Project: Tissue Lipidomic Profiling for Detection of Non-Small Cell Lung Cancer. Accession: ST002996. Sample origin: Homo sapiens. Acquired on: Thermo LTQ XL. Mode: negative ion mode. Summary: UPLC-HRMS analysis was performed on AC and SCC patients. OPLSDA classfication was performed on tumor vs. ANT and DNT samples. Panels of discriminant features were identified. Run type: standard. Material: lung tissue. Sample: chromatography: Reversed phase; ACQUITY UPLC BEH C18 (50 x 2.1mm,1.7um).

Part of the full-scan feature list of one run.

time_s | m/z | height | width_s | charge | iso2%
824 | 789.5471 | 1.3e5 | 45 | - | -
824 | 786.5284 | 3.1e4 | 32 | - | -
824 | 811.5299 | 2.5e4 | 44 | - | -
825 | 673.4806 | 6.5e4 | 44 | - | -
825 | 724.4995 | 3.4e4 | 39 | - | -
827 | 699.4993 | 5.3e4 | 26 | - | -
828 | 141.0191 | 2.8e4 | 13 | - | -
830 | 790.5503 | 3.8e4 | 40 | - | -
834 | 647.4647 | 4.8e4 | 44 | - | -
835 | 124.9977 | 8.9e5 | 13 | - | -
835 | 701.5119 | 1.2e5 | 69 | - | -
837 | 872.6376 | 1.7e5 | 21 | 1 | 17
841 | 280.9823 | 2.5e4 | 45 | - | -
841 | 675.4950 | 2.5e4 | 56 | - | -
843 | 189.0071 | 8.7e4 | 154 | - | -
847 | 112.9840 | 3.0e6 | 22 | - | -
847 | 124.9977 | 8.5e5 | 5 | - | -
847 | 248.9463 | 3.3e4 | 31 | - | -
847 | 141.0192 | 3.2e4 | 28 | - | -
847 | 648.9131 | 3.1e4 | 7 | - | -
847 | 280.9659 | 3.0e4 | 11 | - | -
848 | 248.9729 | 6.3e4 | 18 | - | -
848 | 378.9177 | 3.4e4 | 71 | - | -
848 | 161.9770 | 2.8e4 | 17 | - | -
849 | 248.9718 | 4.7e4 | 18 | - | -
849 | 785.5350 | 3.4e4 | 8 | - | -
850 | 124.9977 | 8.7e5 | 11 | - | -
850 | 514.8922 | 2.5e4 | 59 | - | -
850 | 609.5568 | 2.5e4 | 12 | - | -
851 | 137.0229 | 8.8e4 | 41 | - | -
857 | 133.9981 | 4.0e5 | 22 | - | -
861 | 158.8917 | 2.6e4 | 22 | - | -
862 | 124.9977 | 8.9e5 | 7 | - | -
863 | 470.1506 | 3.1e4 | 17 | - | -
866 | 248.9727 | 3.7e4 | 5 | - | -
870 | 248.9725 | 4.1e4 | 6 | - | -
874 | 135.0297 | 1.1e5 | 27 | - | -
876 | 141.0191 | 2.9e4 | 28 | - | -
882 | 124.9977 | 7.6e5 | 9 | - | -
883 | 248.9728 | 4.6e4 | 13 | - | -
